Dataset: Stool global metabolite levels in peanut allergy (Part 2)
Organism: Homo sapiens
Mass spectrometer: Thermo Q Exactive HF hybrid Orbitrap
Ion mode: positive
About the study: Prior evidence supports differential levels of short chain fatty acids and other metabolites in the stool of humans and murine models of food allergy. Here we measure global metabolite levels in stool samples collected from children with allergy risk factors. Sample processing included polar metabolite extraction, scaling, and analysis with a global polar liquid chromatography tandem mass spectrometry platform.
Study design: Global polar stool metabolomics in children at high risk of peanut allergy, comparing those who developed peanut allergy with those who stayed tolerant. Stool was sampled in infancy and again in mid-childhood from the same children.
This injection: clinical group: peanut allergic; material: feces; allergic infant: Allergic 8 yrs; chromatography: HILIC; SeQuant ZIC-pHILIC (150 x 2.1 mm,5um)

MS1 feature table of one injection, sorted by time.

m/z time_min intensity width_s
166.0866 0.16 2.6e5 9
233.1661 0.16 2.5e5 8
354.2836 0.16 2.4e5 14
224.1855 0.16 1.6e5 8
207.1596 0.16 1.5e5 9
195.1235 0.16 9.6e4 9
131.1184 0.19 3.4e5 9
235.2461 0.19 2.0e5 10
151.0970 0.19 1.5e5 10
130.1595 0.19 1.2e5 11
130.0867 0.21 4.7e5 14
168.1235 0.21 1.6e5 10
144.1024 0.21 1.2e5 14
207.1585 0.21 1.1e5 11
150.0588 0.21 1.1e5 11
139.0184 0.21 9.5e4 6
128.0711 0.24 2.7e5 14
158.1181 0.24 1.1e5 11
151.0620 0.24 9.5e4 13
123.0558 0.27 2.3e5 16
79.0220 0.29 1.1e5 16
207.1499 0.33 1.3e5 13
86.0608 0.33 1.2e5 20
128.0711 0.43 1.8e5 30
112.0875 0.48 1.3e5 28
112.0874 0.89 1.5e5 96
139.0182 1.02 2.5e5 84
338.3404 1.15 1.6e5 50
116.0711 1.28 1.6e5 47
338.3417 1.30 1.5e5 35
213.0987 1.43 1.0e5 57
123.0408 1.48 1.2e5 24
163.1331 1.53 3.7e5 151
152.1284 1.53 3.4e5 144
81.0535 1.99 2.2e5 148
164.0672 2.10 3.1e5 122
234.9185 2.10 9.5e4 29
123.0408 2.15 1.3e5 66
139.0182 2.39 2.3e5 48
105.0429 2.50 2.1e5 128
180.1597 2.56 1.3e5 150
112.0874 2.56 1.3e5 28
234.0777 2.59 5.3e5 11
321.2412 2.82 1.9e5 17
101.0603 2.82 1.8e5 25
366.3748 2.82 1.6e5 16
366.3715 2.82 1.3e5 16
385.3472 2.84 5.2e5 14
326.3046 2.84 2.3e5 16
312.3270 2.84 1.9e5 12
300.1984 2.84 1.8e5 14
253.2534 2.84 1.1e5 15
253.2155 2.84 9.3e4 14
328.3211 2.88 3.9e5 12
284.2950 2.88 3.8e5 14
281.2477 2.88 3.8e5 20
319.3026 2.88 2.7e5 17
300.1997 2.88 1.8e5 14
413.3763 2.88 1.7e5 17
305.2461 2.88 1.2e5 19
310.3114 2.88 1.0e5 12
277.2165 2.90 5.0e5 13
549.3462 2.90 4.7e5 17
328.2474 2.90 3.2e5 17
461.2558 2.90 3.0e5 15
312.2536 2.90 2.4e5 14
326.3064 2.90 2.1e5 17
551.3571 2.90 1.9e5 17
551.3621 2.90 1.9e5 17
479.2812 2.90 1.8e5 9
272.2294 2.90 1.8e5 14
165.0915 2.90 1.7e5 17
303.2321 2.90 1.7e5 14
286.2371 2.90 1.4e5 13
269.2112 2.90 1.4e5 21
105.0703 2.90 1.4e5 7
547.3294 2.90 1.4e5 14
95.0862 2.90 1.3e5 13
367.2860 2.90 1.3e5 15
413.3791 2.90 1.3e5 15
129.0552 2.90 1.3e5 18
109.1017 2.90 1.2e5 29
406.3143 2.90 1.2e5 16
316.1383 2.90 1.1e5 13
293.1916 2.90 1.1e5 12
327.0092 2.90 1.1e5 21
329.0038 2.90 1.0e5 21
253.2171 2.90 1.0e5 13
371.2812 2.90 1.0e5 10
265.2531 2.90 9.1e4 15
549.3433 2.93 5.1e5 15
315.2537 2.93 4.2e5 18
328.2492 2.93 2.7e5 13
461.2520 2.93 2.7e5 17
293.2115 2.93 2.6e5 19
276.2172 2.93 2.5e5 12
311.2221 2.93 2.3e5 7
286.2390 2.93 1.6e5 17
406.3191 2.93 1.5e5 15
279.1598 2.93 1.2e5 15
327.0070 2.93 1.1e5 19
367.2824 2.93 1.0e5 17
462.2547 2.93 1.0e5 18
331.2655 2.93 1.0e5 19
371.2787 2.93 1.0e5 17
129.0547 2.93 9.6e4 20
496.3609 2.93 9.4e4 23
498.3822 2.93 9.1e4 20
272.2019 2.97 2.4e5 19
334.2941 2.97 2.3e5 17
105.0704 2.97 2.3e5 12
550.3449 2.97 1.3e5 18
249.1857 2.97 1.1e5 21
251.1999 2.97 9.4e4 28
334.2964 2.99 2.8e5 16
272.2003 2.99 2.6e5 18
190.0504 2.99 2.6e5 12
331.2153 2.99 1.7e5 22
236.1129 2.99 1.4e5 11
390.2983 2.99 1.3e5 15
121.0650 2.99 1.1e5 16
251.2016 2.99 9.8e4 16
314.1949 2.99 9.6e4 12
347.2241 2.99 9.5e4 7
373.2724 3.02 3.9e5 16
267.1233 3.02 2.7e5 15
311.2219 3.02 2.5e5 19
210.1354 3.02 2.3e5 11
232.1701 3.02 1.7e5 14
421.3083 3.02 1.5e5 17
258.2056 3.02 1.1e5 16
195.0657 3.02 1.1e5 12
121.0654 3.02 9.9e4 14
373.2751 3.04 4.6e5 16
314.2399 3.04 3.3e5 15
593.3335 3.04 3.1e5 16
194.1405 3.04 3.0e5 9
331.2181 3.04 2.2e5 20
445.2977 3.04 2.1e5 16
348.2759 3.04 2.0e5 16
144.9826 3.04 1.6e5 30
423.3239 3.04 1.5e5 14
421.3044 3.04 1.4e5 17
246.0985 3.04 1.4e5 16
353.2294 3.04 1.3e5 19
337.2351 3.04 1.0e5 16
507.3682 3.04 9.6e4 32
91.0549 3.04 9.2e4 31
308.2208 3.04 9.1e4 14
256.1696 3.06 2.4e5 10
215.1581 3.06 2.3e5 16
348.2731 3.06 2.0e5 23
406.2973 3.06 1.9e5 13
445.2933 3.06 1.7e5 20
406.2932 3.06 1.7e5 13
221.1539 3.06 1.5e5 47
353.2325 3.06 1.2e5 18
295.1802 3.06 9.5e4 18
239.1277 3.06 9.4e4 14
206.0673 3.09 2.7e5 13
201.1362 3.09 2.1e5 16
241.1797 3.09 1.7e5 24
329.2309 3.09 1.7e5 19
296.2314 3.09 9.8e4 12
319.1921 3.09 9.7e4 19
218.0672 3.11 1.9e5 13
239.1641 3.11 1.7e5 42
224.1858 3.11 1.2e5 18
249.1845 3.11 9.2e4 26
334.2240 3.11 9.1e4 10
203.1215 3.14 3.5e5 12
241.1807 3.14 1.6e5 37
104.0712 3.14 1.4e5 21
663.3044 3.14 1.2e5 18
358.2687 3.14 1.1e5 13
316.1567 3.14 9.7e4 13
334.2214 3.14 9.5e4 13
224.1279 3.14 9.2e4 7
202.1229 3.17 3.9e5 13
88.0222 3.17 3.8e5 15
243.1273 3.17 2.6e5 10
316.2861 3.17 2.0e5 6
422.2463 3.17 1.7e5 9
228.1962 3.17 1.7e5 14
130.0325 3.17 1.5e5 20
258.1499 3.17 1.5e5 16
236.1280 3.17 1.3e5 13
340.2493 3.17 1.0e5 9
275.1766 3.17 9.2e4 11
319.1650 3.19 4.3e5 15
315.2542 3.19 2.4e5 12
422.2427 3.19 2.0e5 17
195.1383 3.19 1.8e5 26
149.0965 3.19 1.7e5 25
344.2555 3.19 1.6e5 18
200.1285 3.19 1.3e5 15
339.2512 3.19 1.1e5 25
507.3715 3.19 9.2e4 18
220.0463 3.21 5.7e5 10
305.2117 3.21 4.0e5 4
88.0763 3.21 4.0e5 15
229.1426 3.21 3.4e5 8
246.1699 3.21 3.2e5 12
260.1849 3.21 3.0e5 7
344.2533 3.21 2.4e5 15
279.2325 3.21 2.3e5 6
391.2823 3.21 2.3e5 17
334.2655 3.21 2.2e5 13
143.1071 3.21 1.6e5 26
207.1595 3.21 1.3e5 26
355.2460 3.21 1.2e5 25
251.1853 3.21 1.1e5 10
447.3128 3.21 1.1e5 21
285.2069 3.21 1.1e5 19
479.3341 3.21 1.0e5 24
625.3581 3.23 2.9e5 17
391.2860 3.23 2.1e5 23
375.1085 3.23 1.8e5 16
231.1331 3.23 1.3e5 9
243.1024 3.23 1.2e5 9
211.0970 3.23 1.1e5 15
514.3746 3.23 1.1e5 20
242.1385 3.23 1.0e5 6
224.1286 3.23 9.9e4 6
652.4124 3.23 9.5e4 12
286.1446 3.23 9.4e4 13
90.0920 3.23 9.2e4 30
625.3640 3.26 3.8e5 11
260.1861 3.26 3.1e5 14
408.3087 3.26 1.8e5 10
197.1174 3.26 1.8e5 12
214.1570 3.26 1.8e5 14
408.3127 3.26 1.8e5 15
331.2462 3.26 1.8e5 15
375.1057 3.26 1.7e5 15
336.1982 3.26 1.7e5 14
608.3850 3.26 1.7e5 14
440.2744 3.26 1.5e5 13
400.2307 3.26 1.5e5 17
454.2917 3.26 1.5e5 19
321.1792 3.26 1.5e5 17
454.2953 3.26 1.4e5 14
220.1443 3.26 1.4e5 13
171.1086 3.26 1.2e5 9
259.1436 3.26 1.1e5 23
321.2182 3.26 1.1e5 13
321.2157 3.26 1.0e5 11
479.3393 3.26 1.0e5 23
239.0310 3.26 1.0e5 14
420.2261 3.26 9.6e4 18
224.0203 3.26 9.4e4 10
564.3614 3.29 4.5e5 8
217.1005 3.29 3.4e5 11
215.0961 3.29 2.6e5 10
619.3505 3.29 1.9e5 14
331.2491 3.29 1.8e5 17
278.1756 3.29 1.7e5 10
328.2339 3.29 1.7e5 11
372.2587 3.29 1.4e5 14
595.0848 3.29 1.2e5 15
427.2646 3.29 1.2e5 12
236.1286 3.29 1.1e5 23
255.0072 3.29 9.5e4 12
175.0902 3.31 5.2e5 10
279.1707 3.31 4.7e5 13
564.3570 3.31 4.1e5 13
619.3443 3.31 2.4e5 17
324.0830 3.31 2.3e5 11
314.1605 3.31 1.9e5 12
213.2154 3.31 1.8e5 14
345.0597 3.31 1.7e5 17
282.0719 3.31 1.7e5 15
333.1822 3.31 1.7e5 19
440.2793 3.31 1.4e5 18
497.3450 3.31 1.3e5 25
171.1893 3.31 1.2e5 11
244.1907 3.31 1.2e5 13
100.0763 3.31 1.1e5 8
183.1018 3.31 1.1e5 13
172.1465 3.31 1.1e5 10
389.2707 3.31 1.0e5 23
155.1069 3.31 9.3e4 24
279.1697 3.34 5.0e5 15
303.1710 3.34 4.5e5 19
397.2105 3.34 4.2e5 14
299.1868 3.34 2.1e5 10
595.6113 3.34 2.0e5 8
328.2329 3.34 1.9e5 11
284.2069 3.34 1.8e5 10
233.1106 3.34 1.8e5 15
617.3316 3.34 1.7e5 12
333.1792 3.34 1.6e5 13
416.2476 3.34 1.3e5 21
272.1279 3.34 1.2e5 5
314.1582 3.34 1.2e5 14
207.1130 3.34 1.2e5 11
353.1540 3.34 1.1e5 7
407.2796 3.34 9.9e4 27
335.1588 3.37 2.7e5 15
202.1440 3.37 2.2e5 25
240.1230 3.37 2.2e5 14
358.2418 3.37 1.5e5 12
345.0962 3.37 1.5e5 14
298.1781 3.37 1.3e5 12
497.3503 3.37 1.2e5 17
142.1230 3.37 1.1e5 12
350.2068 3.37 1.1e5 14
461.2882 3.37 9.6e4 11
397.2140 3.40 4.6e5 12
303.1694 3.40 4.2e5 24
500.2784 3.40 3.8e5 17
335.1611 3.40 3.7e5 14
257.1743 3.40 3.5e5 10
193.1436 3.40 3.4e5 11
591.3218 3.40 3.3e5 19
389.2554 3.40 3.0e5 10
210.1703 3.40 2.6e5 12
319.1289 3.40 2.4e5 9
182.1178 3.40 2.3e5 14
314.2184 3.40 2.2e5 10
410.3278 3.40 2.2e5 14
179.0639 3.40 1.9e5 12
329.1836 3.40 1.8e5 11
595.0940 3.40 1.7e5 7
358.2443 3.40 1.4e5 15
330.2381 3.40 1.2e5 17
165.1025 3.40 1.2e5 14
267.1796 3.40 1.1e5 9
349.2119 3.40 1.0e5 7
482.3472 3.40 9.1e4 10
306.1888 3.42 4.7e5 24
201.1234 3.42 3.2e5 7
393.1512 3.42 2.4e5 10
333.1435 3.42 2.3e5 14
333.1456 3.42 2.2e5 16
314.2162 3.42 1.9e5 11
325.1241 3.42 1.7e5 9
223.1538 3.42 1.3e5 7
351.1907 3.42 1.3e5 14
303.1352 3.42 1.1e5 16
140.1073 3.42 1.0e5 9
495.3332 3.42 1.0e5 31
143.1068 3.46 1.2e5 16
432.2392 3.46 1.2e5 14
192.1022 3.46 1.1e5 17
86.0969 3.46 1.0e5 23
417.1995 3.46 9.2e4 7
156.1386 3.49 4.2e5 9
225.1485 3.49 4.0e5 9
591.3161 3.49 3.4e5 33
500.2822 3.49 3.2e5 9
340.1934 3.49 3.0e5 14
353.2058 3.49 2.3e5 14
203.1392 3.49 2.1e5 9
345.2278 3.49 2.1e5 12
201.1598 3.49 1.8e5 9
228.1230 3.49 1.8e5 20
432.2436 3.49 1.6e5 16
516.2734 3.49 1.5e5 14
293.1855 3.49 1.4e5 11
142.0978 3.49 1.2e5 7
366.1911 3.49 1.2e5 10
275.1388 3.49 1.1e5 14
269.0648 3.49 9.5e4 13
377.2895 3.49 9.2e4 11
244.1541 3.52 4.1e5 9
304.1538 3.52 3.8e5 12
316.2231 3.52 3.7e5 9
265.1543 3.52 3.0e5 16
227.1278 3.52 3.0e5 11
450.2956 3.52 2.4e5 9
353.2084 3.52 2.3e5 14
305.2317 3.52 1.9e5 16
407.2397 3.52 1.9e5 9
338.2074 3.52 1.7e5 11
366.2013 3.52 1.6e5 16
232.1543 3.52 1.5e5 17
167.1069 3.52 1.5e5 34
275.1856 3.52 1.5e5 9
460.3272 3.52 1.5e5 9
443.3015 3.52 1.5e5 7
466.2742 3.52 1.5e5 9
510.3257 3.52 1.4e5 9
414.2855 3.52 1.3e5 12
327.2028 3.52 1.3e5 7
565.3604 3.52 1.3e5 9
499.6387 3.52 1.2e5 14
181.1225 3.52 1.1e5 21
244.1176 3.52 1.1e5 12
267.1587 3.52 1.0e5 14
360.2378 3.52 1.0e5 24
362.2527 3.54 5.4e5 13
337.1761 3.54 4.6e5 12
332.2178 3.54 4.4e5 9
292.2118 3.54 4.2e5 9
329.2325 3.54 4.1e5 13
347.2416 3.54 3.8e5 13
220.1003 3.54 3.5e5 14
450.1741 3.54 3.1e5 12
311.2224 3.54 2.5e5 14
